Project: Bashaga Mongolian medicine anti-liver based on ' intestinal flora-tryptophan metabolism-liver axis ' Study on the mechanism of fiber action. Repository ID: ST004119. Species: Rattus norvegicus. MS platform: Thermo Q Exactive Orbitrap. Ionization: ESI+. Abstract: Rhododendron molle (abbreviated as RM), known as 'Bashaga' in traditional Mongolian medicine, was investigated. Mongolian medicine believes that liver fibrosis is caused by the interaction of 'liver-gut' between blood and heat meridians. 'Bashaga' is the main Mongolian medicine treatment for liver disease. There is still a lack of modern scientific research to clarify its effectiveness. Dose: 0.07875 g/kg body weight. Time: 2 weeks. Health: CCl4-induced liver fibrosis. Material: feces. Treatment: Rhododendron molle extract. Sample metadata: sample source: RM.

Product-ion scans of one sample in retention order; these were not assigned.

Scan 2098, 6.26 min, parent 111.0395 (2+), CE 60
**+++ (>33%)** 116.9720	115.9645	97.0101	88.5035	88.0049
**++ (8-33%)** 133.9746	117.9597	106.0152	99.5126	98.0077	89.0026	87.0046	57.9357
**+ (<8%)** 135.9698	118.9675	113.9640	87.5063	55.0551

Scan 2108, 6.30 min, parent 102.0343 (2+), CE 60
**+++ (>33%)** 56.9657
**++ (8-33%)** 88.0238	79.0186	76.5159	67.5107	58.0660
**+ (<8%)** 99.5316	97.0290	92.3077	92.3027	85.5210	74.0971	74.0610	61.0406	60.0452	58.5055

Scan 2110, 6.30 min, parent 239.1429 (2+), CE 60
**+++ (>33%)** 225.1326	105.0703	95.0860	91.0548	81.0705	79.0549	67.0550	56.9657	55.0551
**++ (8-33%)** 225.6360	119.0851	109.1015	107.0858	95.0499	93.0704	83.0864	69.0707	57.0707

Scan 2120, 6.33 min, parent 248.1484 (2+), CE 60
**+++ (>33%)** 105.0703	81.0705	56.9657
**++ (8-33%)** 238.6350	225.1326	161.0737	151.4235	119.0853	107.0857	91.0549	79.0548	70.5966	68.6835	67.0552	63.4459	55.0551	50.5885

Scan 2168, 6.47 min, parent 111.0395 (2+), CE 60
**+++ (>33%)** 116.9724	115.9644	97.0101	88.5035	88.0049
**++ (8-33%)** 133.9747	117.9599	106.0154	99.5127	98.0076	89.0025	87.5058	87.0046	57.9357
**+ (<8%)** 118.9677	113.9641	92.3041	55.0551

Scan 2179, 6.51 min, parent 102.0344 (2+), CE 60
**+++ (>33%)** 56.9657
**++ (8-33%)** 88.0238	79.0186	76.5160	67.5107	58.0660
**+ (<8%)** 92.3051	90.5271	88.6054	88.5254	85.5211	74.0974	74.0608	61.7695	61.0484	61.0406	60.0453	58.5055

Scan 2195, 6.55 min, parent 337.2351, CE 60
**+++ (>33%)** 337.2335
**+ (<8%)** 199.1471	181.1021	157.1016	143.0857	131.0856	128.0616	119.0859	107.0863	105.0706	96.0687	95.0858	93.0703	91.0546	81.0708	79.0548	67.0553	55.0551

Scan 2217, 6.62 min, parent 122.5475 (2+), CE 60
**+++ (>33%)** 88.0238	79.0186	56.9657
**++ (8-33%)** 90.5265	76.5159	70.0133	67.5107	58.5054
**+ (<8%)** 107.0735	105.0704	100.0249	99.5316	97.0290	95.0497	88.5258	85.5212	81.5212	79.5204

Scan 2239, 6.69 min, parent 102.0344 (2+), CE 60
**+++ (>33%)** 56.9657
**++ (8-33%)** 88.0238	79.0186	76.5160	67.5107	58.0660
**+ (<8%)** 163.1599	92.3049	90.5266	88.5254	85.5213	78.6657	74.0972	74.0611	70.0135	61.0404	60.0453	58.5054

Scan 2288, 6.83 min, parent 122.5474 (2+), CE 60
**+++ (>33%)** 88.0238	79.0186	56.9657
**++ (8-33%)** 90.5265	76.5159	70.0133	67.5107
**+ (<8%)** 107.0735	105.0704	99.5317	97.0289	95.0496	88.5258	85.5211	81.0705	79.5205	74.9761	58.5054

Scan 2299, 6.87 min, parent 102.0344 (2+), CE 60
**+++ (>33%)** 56.9657
**++ (8-33%)** 88.0238	79.0186	76.5159	67.5107	58.0660
**+ (<8%)** 177.4488	125.4750	114.1830	99.5319	92.3062	85.5211	83.1878	74.0971	61.0487	61.0405	60.0453	58.5055

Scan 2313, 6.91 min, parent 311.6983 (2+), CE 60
**+++ (>33%)** 56.9657
**++ (8-33%)** 235.1537	226.1483	209.1173	133.1013	121.1014	109.1016	107.0859	105.0702	95.0861	93.0705	91.0547	81.0706	79.0549	69.0707	67.0549	57.0707	55.0551

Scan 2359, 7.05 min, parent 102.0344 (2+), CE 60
**+++ (>33%)** 56.9657
**++ (8-33%)** 88.0238	79.0186	76.5159	67.5107	58.0660
**+ (<8%)** 97.0288	92.3034	79.5204	74.0970	61.0404	60.0452	59.4306	58.5054

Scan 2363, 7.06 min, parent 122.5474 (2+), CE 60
**+++ (>33%)** 88.0238	79.0186	56.9657
**++ (8-33%)** 90.5265	76.5159	67.5107
**+ (<8%)** 107.0734	105.0704	99.5316	97.0290	95.0496	88.5256	85.5211	81.0705	79.5204	79.0550	70.0133	58.5054

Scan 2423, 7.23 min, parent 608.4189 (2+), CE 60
**+++ (>33%)** 449.2576	431.2468	413.2363	357.2784
**++ (8-33%)** 823.5386	805.5305	432.2500	414.2390	395.2249	358.2818	133.1016	121.1015	119.0858	107.0859	105.0704	95.0860	93.0704	91.0549

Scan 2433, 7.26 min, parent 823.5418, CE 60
**+++ (>33%)** 449.2575	431.2474	413.2361
**++ (8-33%)** 467.2696	395.2246
**+ (<8%)** 823.5327	521.0495	472.2725	436.2513	393.2096	373.2052	357.2106	355.1933	195.0531	177.0430	149.0126	116.9859	71.9529

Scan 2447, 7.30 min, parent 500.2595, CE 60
**+++ (>33%)** 107.9672
**++ (8-33%)** 437.2625	415.2811
**+ (<8%)** 91.0546

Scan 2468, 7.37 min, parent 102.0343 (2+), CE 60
**+++ (>33%)** 56.9657
**++ (8-33%)** 88.0238	79.0186	76.5158	67.5107	58.0660
**+ (<8%)** 99.5317	92.3040	85.5209	84.0813	74.9763	74.0972	74.0609	61.0487	61.0405	60.0453	58.5054	56.0503

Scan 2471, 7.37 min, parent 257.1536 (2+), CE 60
**+++ (>33%)** 225.1321	105.0702	95.0861	93.0704	91.0547	81.0705	79.0550	67.0551	60.0816	57.0707	56.9657
**++ (8-33%)** 149.1320	119.0858	109.1017	107.0858	95.0493	71.0864	55.0551

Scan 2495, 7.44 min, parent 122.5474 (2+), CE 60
**+++ (>33%)** 88.0238	79.0186	56.9657
**++ (8-33%)** 90.5265	76.5159	70.0133	67.5107
**+ (<8%)** 107.0733	105.0704	99.5316	97.0289	95.0497	88.5258	85.5211	81.0704	79.5204	79.0550	58.5054

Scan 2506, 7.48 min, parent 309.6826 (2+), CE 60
**+++ (>33%)** 56.9657
**++ (8-33%)** 287.1690	286.6668	257.1482	248.1428	157.1015	119.0859	107.0860	105.0703	95.0861	93.0705	91.0546	81.0705	79.0548	69.0707	67.0550	55.0552
**+ (<8%)** 121.1014

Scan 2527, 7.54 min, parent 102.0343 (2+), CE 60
**+++ (>33%)** 58.0660	56.9657
**++ (8-33%)** 88.0237	79.0186	76.5158	67.5106	60.0454
**+ (<8%)** 178.4594	99.5314	97.0289	92.3069	92.3023	85.5212	74.0972	61.0486	61.0405	58.5055	56.0502

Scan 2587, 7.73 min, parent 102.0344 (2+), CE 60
**+++ (>33%)** 58.0661	56.9657
**++ (8-33%)** 88.0238	79.0187	76.5160	74.0972	67.5107	60.0453
**+ (<8%)** 188.7588	110.1256	97.0292	92.3040	84.0815	74.0610	61.0486	61.0405	58.5054	56.0503

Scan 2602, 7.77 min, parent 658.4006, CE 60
**+++ (>33%)** 87.0447	59.0501
**++ (8-33%)** 57.0345
**+ (<8%)** 344.0460	299.3597	233.0837	175.8889	141.9884	82.8813	69.0709

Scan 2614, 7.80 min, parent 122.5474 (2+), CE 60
**+++ (>33%)** 88.0238	79.0186	56.9657
**++ (8-33%)** 90.5264	76.5159	70.0133	67.5107
**+ (<8%)** 107.0734	105.0704	99.5316	97.0290	88.5257	85.5212	81.5212	81.0705	79.5205	79.0549	58.5054

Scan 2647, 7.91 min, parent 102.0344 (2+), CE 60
**+++ (>33%)** 58.0660	56.9657
**++ (8-33%)** 88.0238	79.0185	76.5159	67.5107	61.0406	60.0454
**+ (<8%)** 177.7714	99.5319	90.5262	85.5212	74.0971	74.0607	72.0817	61.0486	58.5055	56.0503

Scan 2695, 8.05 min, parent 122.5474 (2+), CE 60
**+++ (>33%)** 88.0238	79.0186	56.9657
**++ (8-33%)** 99.5316	90.5264	76.5159	67.5107
**+ (<8%)** 107.0735	105.0704	97.0289	95.0497	88.5256	85.5211	81.0705	79.5203	79.0549	70.0133	58.5054

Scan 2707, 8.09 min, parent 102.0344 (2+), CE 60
**+++ (>33%)** 58.0660	56.9657
**++ (8-33%)** 88.0237	79.0185	76.5159	67.5107	60.0452
**+ (<8%)** 175.6486	125.7897	121.2900	92.3037	74.0972	74.0611	72.7364	72.0817	61.0485	61.0405	58.5053

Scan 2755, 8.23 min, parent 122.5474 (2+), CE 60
**+++ (>33%)** 88.0238	79.0186	56.9657
**++ (8-33%)** 99.5316	90.5265	76.5159	67.5107
**+ (<8%)** 107.0735	105.0703	97.0289	95.0497	88.5257	85.5211	81.0705	79.5203	79.0549	70.0132	58.5054

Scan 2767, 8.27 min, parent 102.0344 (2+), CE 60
**+++ (>33%)** 58.0660	56.9657
**++ (8-33%)** 88.0238	79.0185	76.5160	74.0973	67.5106	61.0405	60.0453
**+ (<8%)** 105.5144	92.3045	90.5263	88.5253	74.0610	71.0738	61.0485	58.5055	56.0503

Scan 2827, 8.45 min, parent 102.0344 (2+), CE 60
**+++ (>33%)** 58.0660	56.9657
**++ (8-33%)** 88.0238	79.0187	76.5158	74.0972	67.5107	61.0406	60.0452
**+ (<8%)** 99.5318	92.3048	85.5213	84.0815	74.0608	72.0815	61.0486	58.5054	56.0505

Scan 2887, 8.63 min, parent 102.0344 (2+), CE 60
**+++ (>33%)** 58.0660	56.9657
**++ (8-33%)** 88.0238	79.0185	76.5159	74.0971	67.5106	61.0404	60.0452
**+ (<8%)** 92.3065	85.5213	85.2963	84.0815	74.0609	72.0814	61.0486	58.5057	56.0504

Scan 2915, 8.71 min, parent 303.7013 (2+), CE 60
**+++ (>33%)** 91.0549	56.9657
**++ (8-33%)** 105.0703	95.0859	93.0706	92.3012	81.0705	67.0552	58.0660
**+ (<8%)** 424.2621	311.2652	268.5449	202.7880	133.8388	92.3065	79.0550	73.0290	55.0551

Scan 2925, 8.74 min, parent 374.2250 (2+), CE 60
**+++ (>33%)** 189.1332	146.0965	59.0500
**++ (8-33%)** 337.2273	319.2154	279.1860	241.1564	204.1375	189.6343	180.1275	160.1124	132.0806	131.0728	130.0649	118.0654	106.0654	91.0549	87.0445

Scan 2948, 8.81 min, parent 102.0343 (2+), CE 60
**+++ (>33%)** 58.0660	56.9657
**++ (8-33%)** 88.0238	79.0186	76.5158	74.0972	67.5106	61.0405	60.0452
**+ (<8%)** 74.0607	72.0815	61.0486	58.5053	56.0504

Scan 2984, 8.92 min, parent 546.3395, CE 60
**+++ (>33%)** 70.0659
**+ (<8%)** 280.2258	252.2319	136.0794	118.0687	89.0602	71.0499	57.0706

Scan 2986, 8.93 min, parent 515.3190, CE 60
**+++ (>33%)** 515.3187
**+ (<8%)** 427.3340	263.1868	146.0969	140.1352	106.0656	89.0607	70.0661	51.9406

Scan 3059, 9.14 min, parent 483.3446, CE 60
**+++ (>33%)** 483.3448
**+ (<8%)** 311.2032	271.2902	271.2239	81.0705	80.1146	59.0501	57.0707

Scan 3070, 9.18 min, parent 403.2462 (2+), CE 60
**+++ (>33%)** 189.1331	146.0964	59.0500
**++ (8-33%)** 337.2275	319.2166	279.1857	241.1566	204.1385	180.1278	160.1118	158.0963	144.0806	132.0809	130.0650	118.0655	106.0657	91.0549	87.0446

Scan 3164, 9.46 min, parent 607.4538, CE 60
**+++ (>33%)** 607.4539	337.2347
**+ (<8%)** 424.2644	274.7455	219.0537	178.8173	82.0384	79.0547	74.0933	67.0552

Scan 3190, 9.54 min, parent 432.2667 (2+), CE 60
**+++ (>33%)** 189.1331	180.1279	146.0965
**++ (8-33%)** 337.2288	319.2166	279.1851	241.1567	232.1509	204.1385	160.1122	158.0963	132.0811	131.0729	130.0651	118.0656	92.3045	91.0547	87.0447

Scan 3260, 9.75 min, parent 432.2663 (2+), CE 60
**+++ (>33%)** 146.0965	87.0447
**++ (8-33%)** 337.2274	319.2167	279.1855	189.1329	180.1282	160.1121	130.0655	118.0657	106.0655	92.3057	91.0548
**+ (<8%)** 204.1384	132.0809	131.0732	117.0575	81.0705

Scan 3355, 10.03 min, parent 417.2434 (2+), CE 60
**+++ (>33%)** 319.2169	180.1277	146.0964	87.0447	59.0500
**++ (8-33%)** 423.2621	232.1515	204.1379	180.6297	172.1119	158.0965	144.0809	130.0655	123.0442	118.0656	91.0547	81.0705	79.0550

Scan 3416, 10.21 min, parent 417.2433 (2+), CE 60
**+++ (>33%)** 146.0965	87.0447	59.0500
**++ (8-33%)** 423.2639	365.2209	319.2172	232.1516	204.1383	203.1305	180.6290	180.1280	158.0963	130.0657	123.0442	119.0857	118.0656	106.0655	91.0548

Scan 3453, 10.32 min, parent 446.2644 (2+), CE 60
**+++ (>33%)** 180.1278	146.0965	87.0447
**++ (8-33%)** 423.2654	319.2174	232.1513	204.1379	203.1311	180.6290	158.0969	145.0889	144.0807	132.0809	131.0730	130.0652	118.0654	106.0654	91.0539

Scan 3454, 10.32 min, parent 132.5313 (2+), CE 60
**+++ (>33%)** 117.9598	100.5105	98.0078	89.0026
**++ (8-33%)** 135.9702	118.9678	115.9644	109.5156	107.0129	98.5087	97.0101	88.0049	59.9311
**+ (<8%)** 99.0064	97.5122	90.0013	89.5033	88.5066

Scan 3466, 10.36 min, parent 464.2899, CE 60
**+++ (>33%)** 464.2903	315.2300
**++ (8-33%)** 192.1118
**+ (<8%)** 390.8061	225.0440	190.9499	172.0497	105.0701	89.0600	81.0707

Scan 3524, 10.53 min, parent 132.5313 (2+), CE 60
**+++ (>33%)** 117.9598	98.0078	89.0026
**++ (8-33%)** 135.9701	118.9678	115.9644	109.5157	107.0129	100.5104	97.5121	97.0101	88.0049	59.9311
**+ (<8%)** 99.0065	98.5086	90.0013	89.5039	88.5074

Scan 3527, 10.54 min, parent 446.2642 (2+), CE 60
**+++ (>33%)** 319.2167	180.1275	146.0964	87.0446
**++ (8-33%)** 423.2643	232.1519	204.1390	203.1303	180.6290	158.0964	132.0808	130.0654	118.0656	117.0576	106.0655	92.3058	91.0541	81.0706

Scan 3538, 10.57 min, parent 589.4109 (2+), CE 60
**+++ (>33%)** 133.0862	121.0650	91.0548	89.0603	87.0448
**++ (8-33%)** 333.2785	289.2520	177.1122	165.0910	95.0498	93.0705	92.3043	85.1017
**+ (<8%)** 147.0802	131.0711	105.0704	103.0550	95.0860

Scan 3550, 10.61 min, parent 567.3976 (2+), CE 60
**+++ (>33%)** 133.0858	121.0651	91.0548	89.0603
**++ (8-33%)** 333.2781	177.1120	165.0913	131.0704	103.0546	95.0496	93.0702	87.0447	85.1018
**+ (<8%)** 289.2525	147.0804	117.0705	105.0704	92.3060

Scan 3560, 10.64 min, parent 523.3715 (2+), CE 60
**+++ (>33%)** 133.0859	121.0648	91.0548	89.0603
**++ (8-33%)** 495.8333	177.1122	95.0497	93.0706	87.0448	85.1018	81.0707	73.0293
**+ (<8%)** 289.2534	165.0908	147.0805	131.0702	103.0547	79.0549

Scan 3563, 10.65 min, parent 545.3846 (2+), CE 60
**+++ (>33%)** 133.0860	121.0652	91.0548	89.0603	87.0447
**++ (8-33%)** 177.1123	105.0703	103.0548	95.0497	93.0704	92.3061	85.1018
**+ (<8%)** 333.2780	289.2539	146.0965	119.0857	117.0702	79.0549

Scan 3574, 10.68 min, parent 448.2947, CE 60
**+++ (>33%)** 448.2952	299.2346
**++ (8-33%)** 165.0915	91.0548
**+ (<8%)** 360.3857	320.2217	172.0498	169.0605	166.0937	146.0959	135.0800	107.0862	105.0699	95.0862	95.0496	67.0551	57.0708	55.0552

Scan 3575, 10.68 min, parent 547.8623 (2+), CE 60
**+++ (>33%)** 910.4983	909.5027	701.3922	133.0861	91.0547	89.0602	85.1018
**++ (8-33%)** 945.6131	901.5809	857.5592	657.3649	613.3372	451.2304	407.2041	121.0652	95.0497	92.3038	81.0706

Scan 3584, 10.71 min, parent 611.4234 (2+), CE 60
**+++ (>33%)** 133.0860	121.0652	91.0546	89.0602
**++ (8-33%)** 333.2777	289.2519	177.1123	119.0861	105.0704	103.0547	95.0497	93.0704	87.0447	85.1017
**+ (<8%)** 165.0907	147.0802	131.0699	124.0806

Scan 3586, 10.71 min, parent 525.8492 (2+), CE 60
**+++ (>33%)** 866.4797	865.4767	89.0602	85.1019
**++ (8-33%)** 1033.6644	901.5806	857.5535	813.5411	701.3881	657.3678	613.3394	569.3146	451.2271	133.0861	121.0651	92.3039	91.0547	73.0292

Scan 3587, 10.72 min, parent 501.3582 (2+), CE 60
**+++ (>33%)** 133.0860	121.0650	95.0497	91.0549	89.0603	71.0863
**++ (8-33%)** 501.3623	289.2524	177.1124	165.0911	103.0547	93.0705	92.3061	87.0447	85.1017	73.0291
**+ (<8%)** 333.2782	105.0452

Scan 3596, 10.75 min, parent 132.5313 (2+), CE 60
**+++ (>33%)** 117.9598	100.5104	98.0077	89.0025
**++ (8-33%)** 135.9701	118.9677	115.9644	109.5156	107.0129	97.5120	97.0100	88.0048
**+ (<8%)** 140.9756	99.0063	98.5089	90.0012	89.5037	59.9311

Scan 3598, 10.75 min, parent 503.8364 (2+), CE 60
**+++ (>33%)** 822.4500	821.4487	89.0602
**++ (8-33%)** 989.6349	613.3419	569.3176	180.1274	133.0860	121.0651	92.3020	91.0548	85.1019	71.0862
**+ (<8%)** 857.5589	769.5098	451.2273	105.0704	87.0446
